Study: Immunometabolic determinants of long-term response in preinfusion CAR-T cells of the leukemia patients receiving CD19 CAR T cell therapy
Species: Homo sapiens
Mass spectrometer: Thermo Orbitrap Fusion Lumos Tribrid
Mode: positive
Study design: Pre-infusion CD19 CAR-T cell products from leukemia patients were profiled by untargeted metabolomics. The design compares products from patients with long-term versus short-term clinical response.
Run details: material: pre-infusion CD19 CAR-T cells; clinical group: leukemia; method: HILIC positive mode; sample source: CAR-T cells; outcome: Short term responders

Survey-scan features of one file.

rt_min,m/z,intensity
6.09,121.0801,3.4e5
6.09,284.0990,2.6e5
6.09,178.2828,2.1e5
6.09,158.1176,1.4e5
6.09,499.0429,1.1e5
6.09,231.0840,1.0e5
6.11,140.0018,9.3e5
6.11,122.0811,7.3e5
6.11,176.0918,3.9e5
6.11,538.1636,2.2e5
6.11,350.9714,1.6e5
6.11,165.0511,1.4e5
6.11,372.9790,1.0e5
6.12,199.0012,1.1e6
6.12,430.1618,7.5e5
6.12,83.0603,6.1e5
6.12,306.0811,5.6e5
6.12,105.0658,4.7e5
6.12,166.1570,2.8e5
6.12,152.0567,2.4e5
6.12,200.0231,2.1e5
6.12,199.9991,1.4e5
6.13,119.0896,4.0e5
6.13,176.1394,3.0e5
6.14,139.9878,2.5e5
6.15,122.0963,7.9e5
6.15,167.0486,7.7e5
6.15,90.0913,3.6e5
6.15,189.0305,3.1e5
6.15,157.9746,2.1e5
6.15,139.0501,1.1e5
6.16,97.0759,4.6e5
6.16,104.9923,4.2e5
6.16,96.0443,3.5e5
6.16,211.0124,3.0e5
6.16,95.0603,3.0e5
6.16,187.1442,1.7e5
6.16,168.1597,1.2e5
6.16,537.8790,1.1e5
6.17,131.1178,9.9e5
6.17,230.1865,5.9e5
6.17,87.0916,5.3e5
6.17,80.1309,2.4e5
6.17,178.2852,1.3e5
6.18,87.0553,4.5e5
6.18,180.9785,1.5e5
6.19,115.0865,7.9e5
6.19,189.1450,4.4e5
6.19,104.0706,3.0e5
6.19,131.1178,9.4e5
6.19,97.0759,3.9e5
6.19,211.1268,1.4e5
6.19,189.1347,1.3e5
6.20,218.1387,7.4e5
6.20,162.9070,4.7e5
6.20,242.8477,1.1e5
6.23,262.9815,1.1e5
6.24,97.0759,4.1e5
6.25,80.9478,3.9e5
6.25,107.9668,2.0e5
6.25,244.9541,1.9e5
6.25,82.9448,1.4e5
6.25,302.9397,1.4e5
6.25,184.8890,1.2e5
6.25,164.9300,1.1e5
6.26,186.9954,8.7e5
6.26,268.9984,4.2e5
6.26,133.9824,2.4e5
6.26,176.0658,2.0e5
6.26,333.9728,1.9e5
6.26,503.9082,1.6e5
6.26,581.8853,1.6e5
6.27,331.9410,1.2e5
6.27,304.9223,1.2e5
6.27,271.0080,1.2e5
6.27,310.1146,1.0e5
6.28,131.1178,8.8e5
6.28,246.9636,4.2e5
6.28,125.1073,3.3e5
6.28,223.1078,1.1e5
6.28,275.1102,9.9e4
6.29,521.0358,4.4e5
6.29,273.9824,3.2e5
6.29,328.9228,3.0e5
6.29,412.9791,2.7e5
6.29,288.9301,2.3e5
6.29,252.0005,1.9e5
6.29,224.9816,1.8e5
6.29,439.9976,1.6e5
6.29,248.9605,1.2e5
6.29,454.9457,1.0e5
6.29,349.0125,9.7e4
6.30,88.0505,4.1e5
6.30,499.0540,3.7e5
6.30,457.1614,2.1e5
6.30,370.9944,1.2e5
6.30,303.0874,1.1e5
6.30,332.0324,1.0e5
6.30,111.0164,1.0e5
6.30,204.9787,9.9e4
6.30,386.1242,4.8e5
6.30,288.0875,4.3e5
6.30,376.0892,2.1e5
6.30,501.1986,1.8e5
6.30,431.1642,1.7e5
6.30,230.9165,1.5e5
6.30,182.9969,1.4e5
6.30,166.0166,1.3e5
6.30,158.1539,1.3e5
6.30,305.0845,1.2e5
6.30,354.1074,1.1e5
6.30,289.0715,1.0e5
6.31,529.0804,2.3e5
6.31,551.0623,2.2e5
6.31,443.0054,1.5e5
6.31,142.9481,1.1e5
6.32,385.0468,9.3e5
6.32,316.0825,2.2e5
6.32,318.9566,1.5e5
6.32,255.0078,1.0e5
6.32,344.1136,1.0e5
6.33,86.0964,6.7e5
6.33,276.9898,4.6e5
6.33,97.0760,4.4e5
6.33,559.1065,2.3e5
6.33,324.1838,2.3e5
6.33,429.0678,2.1e5
6.33,310.1682,1.9e5
6.33,124.0757,1.7e5
6.33,278.9868,1.5e5
6.33,581.0885,1.4e5
6.33,366.0087,1.3e5
6.33,331.0242,1.2e5
6.33,97.0647,1.2e5
6.33,358.9490,1.2e5
6.33,315.0873,1.2e5
6.33,266.1728,1.2e5
6.33,213.0232,1.1e5
6.33,302.1034,1.0e5
6.34,330.0981,1.7e5
6.34,348.1240,1.5e5
6.34,473.0314,1.1e5
6.35,196.0459,3.6e5
6.35,81.0447,3.0e5
6.35,379.1283,2.8e5
6.35,611.1845,1.7e5
6.35,251.9697,1.5e5
6.35,370.1058,1.5e5
6.35,486.0560,1.5e5
6.35,224.0950,1.3e5
6.35,589.1328,1.1e5
6.35,203.1390,1.0e5
6.36,130.1590,1.0e6
6.36,393.0913,8.3e5
6.36,430.1617,8.2e5
6.36,406.1157,7.3e5
6.36,415.0732,6.7e5
6.36,144.0478,6.6e5
6.36,428.0976,4.9e5
6.36,384.1337,4.8e5
6.36,210.0737,4.6e5
6.36,152.0706,3.6e5
6.36,145.0972,2.8e5
6.36,110.0600,2.1e5
6.36,282.0268,2.0e5
6.36,304.0090,1.5e5
6.36,145.1085,1.5e5
6.36,329.1571,1.4e5
6.36,437.0869,1.4e5
6.36,220.1809,1.3e5
6.36,392.0879,1.1e5
6.36,373.1116,1.1e5
6.36,611.1146,1.1e5
6.36,602.1575,1.1e5
6.36,317.0082,1.1e5
6.37,83.0603,6.8e5
6.37,106.0862,5.9e5
6.37,140.1182,5.9e5
6.38,112.0617,3.4e5
6.38,414.1348,2.4e5
6.38,264.1595,1.8e5
6.38,98.0712,1.7e5
6.38,398.0712,3.4e5
6.38,175.1441,1.2e5
6.40,268.9984,7.2e5
6.40,100.0869,7.1e5
6.40,97.0760,4.3e5
6.40,217.1047,3.0e5
6.41,301.0342,1.6e5
6.43,262.9815,2.3e5
6.43,295.0515,1.2e5
6.43,131.1624,1.0e5
6.44,232.0558,8.2e5
6.44,83.0603,6.9e5
6.44,181.0285,5.8e5
6.44,290.0144,3.5e5
6.44,419.1403,2.5e5
6.44,314.0587,2.2e5
6.44,158.0124,2.0e5
6.44,180.9785,2.0e5
6.44,268.0323,1.9e5
6.44,139.9878,1.9e5
6.44,281.0543,1.5e5
6.44,371.9733,1.3e5
6.44,347.9729,1.3e5
6.44,292.0115,1.1e5
6.44,280.9543,1.1e5
6.44,173.0784,1.0e5
6.44,344.9846,9.7e4
6.45,214.0451,8.0e5
6.45,441.1221,3.7e5
6.45,317.0333,3.3e5
6.45,331.9809,2.6e5
6.46,170.0811,9.4e5
6.46,140.0018,7.6e5
6.46,115.0865,7.0e5
6.46,157.9746,2.2e5
6.46,165.0509,1.5e5
6.47,199.0012,1.1e6
6.47,225.2075,9.8e4
6.48,248.0297,3.5e5
6.48,235.0052,1.6e5
6.48,96.9217,1.3e5
6.48,84.9112,1.2e5
6.48,200.0230,1.2e5
6.48,330.0326,1.0e5
6.49,131.1178,9.0e5
6.49,157.0971,3.9e5
6.49,213.0232,2.8e5
6.49,284.9725,2.1e5
6.49,220.9528,1.6e5
6.49,182.9969,1.3e5
6.49,278.9535,1.1e5
6.50,202.9692,3.9e5
6.50,250.9791,2.7e5
6.50,120.9662,1.9e5
6.50,160.9013,1.8e5
6.50,346.0065,1.7e5
6.50,296.9282,1.7e5
6.50,274.9207,1.2e5
6.50,205.0041,1.1e5
6.51,300.9465,8.1e5
6.51,264.0036,6.3e5
6.51,376.9315,1.4e5
6.51,266.0016,1.1e5
6.51,302.9445,1.1e5
6.51,327.1207,1.0e5
6.52,375.0984,1.2e6
6.52,228.9972,7.9e5
6.52,446.1356,7.4e5
6.52,398.9233,4.3e5
6.52,158.0403,2.7e5
6.52,496.9004,2.3e5
6.52,292.8758,2.1e5
6.52,157.0455,2.0e5
6.52,473.1352,1.4e5
6.52,294.8735,1.1e5
6.53,266.9530,8.7e5
6.53,361.9806,5.2e5
6.53,198.9708,4.7e5
6.53,94.9295,3.4e5
6.53,219.9467,2.9e5
6.53,459.9578,1.9e5
6.53,230.9955,1.3e5
6.54,232.8110,4.1e5
6.54,237.8917,2.9e5
6.54,484.7941,2.6e5
6.54,557.9345,2.0e5
6.54,386.8170,1.9e5
6.54,394.9048,1.7e5
6.54,268.9513,1.7e5
6.54,212.8519,1.6e5
6.54,366.9277,1.6e5
6.54,433.8462,1.6e5
6.54,582.7714,1.6e5
6.54,116.8908,1.3e5
6.54,109.9166,1.1e5
6.54,428.7647,1.1e5
6.54,464.9051,1.0e5
6.55,178.2833,7.7e5
6.55,708.8282,5.7e5
6.55,364.9300,5.0e5
6.55,290.8837,4.6e5
6.55,140.9363,4.5e5
6.55,178.8735,3.8e5
6.55,320.8770,2.6e5
6.55,79.9897,1.8e5
6.55,374.8273,1.7e5
6.55,202.0882,1.5e5
6.55,122.9245,1.5e5
6.55,320.9163,1.4e5
6.55,330.7880,1.3e5
6.55,194.9458,1.3e5
6.55,418.8936,1.2e5
6.55,190.0032,1.2e5
6.55,77.9263,1.2e5
6.55,371.1013,1.1e5
6.55,508.7996,1.1e5
6.55,222.8997,1.0e5
6.55,630.8221,1.3e6
6.55,310.8476,1.2e6
6.55,434.8680,9.1e5
6.55,114.8928,8.7e5
6.55,318.8788,6.9e5
6.55,504.8040,5.3e5
6.55,506.8014,5.1e5
6.55,406.8270,4.4e5
6.55,604.7787,4.3e5
6.55,602.7810,4.3e5
6.55,728.7991,4.3e5
6.55,178.2866,4.0e5
6.55,165.9303,2.9e5
6.55,220.9016,2.8e5
6.55,408.8249,2.3e5
6.55,83.2228,2.1e5
6.55,166.9507,1.9e5
6.55,225.9703,1.7e5
6.55,531.8244,1.6e5
6.55,83.2243,1.5e5
6.55,560.8838,1.5e5
6.55,700.7569,1.3e5
6.55,164.9351,1.3e5
6.55,488.8319,1.1e5
6.56,710.8262,3.1e5
6.56,312.8454,2.7e5
6.56,335.8687,2.5e5
6.56,470.8062,2.2e5
6.56,210.8728,2.0e5
6.56,462.9071,2.0e5
6.56,594.8773,1.9e5
6.56,243.0016,1.8e5
6.56,614.8485,1.7e5
6.56,514.8326,1.5e5
6.56,152.9351,1.5e5
6.56,416.8558,1.3e5
6.56,490.8833,1.2e5
6.56,516.8704,1.1e5
6.56,778.7242,1.1e5
6.56,486.8374,1.1e5
6.56,606.7774,9.9e4
6.57,372.8294,4.1e5
6.57,240.1724,3.3e5
6.57,139.9146,2.8e5
6.57,410.8794,2.1e5
6.58,220.9414,8.7e5
6.58,392.9065,5.1e5
6.58,402.0981,3.9e5
6.58,365.9206,2.2e5
6.58,314.8984,2.1e5
6.58,233.0092,1.2e5
6.59,195.0531,7.2e5
6.59,312.9024,4.9e5
6.59,294.9296,4.5e5
6.59,94.9295,3.1e5
6.59,203.2230,2.6e5
6.59,242.0789,2.4e5
6.59,345.1310,1.9e5
6.59,304.0616,1.9e5
6.59,357.1310,1.4e5
6.59,327.1207,1.1e5
6.59,356.8554,1.0e5
6.60,300.9465,6.7e5
6.60,233.0788,3.4e5
6.60,189.0525,1.2e5
6.60,150.0584,9.8e4
6.61,122.0964,7.1e5
6.61,202.9692,2.3e5
6.61,274.9099,1.1e5
6.61,446.7837,1.0e5
6.62,129.1022,3.9e5
6.62,125.1073,2.4e5
6.62,274.9207,1.1e5
6.63,176.1394,1.4e5
6.63,196.9523,9.7e4
6.64,87.0916,4.7e5
6.64,160.9013,2.2e5
6.66,126.0549,1.6e5
6.67,106.0862,2.5e5
6.67,537.8788,1.4e5
6.67,324.1837,1.2e5
6.67,554.9054,1.1e5
6.67,216.8368,1.0e5
6.67,128.0818,9.8e4
6.67,282.1197,9.7e4
6.67,200.9967,5.9e5
6.67,87.0916,4.9e5
6.67,139.9878,2.7e5
6.67,194.8549,2.1e5
6.67,194.1176,1.8e5
6.67,392.2464,1.0e5
6.67,310.1682,9.8e4
6.69,96.9217,1.4e5
6.69,175.0012,1.3e5
6.69,175.9852,1.1e5
6.69,91.0502,1.1e5
6.69,144.9822,9.9e4
6.69,200.0046,9.8e4
6.69,189.1234,9.7e4
6.70,162.0761,1.8e5
6.70,248.0296,1.2e5
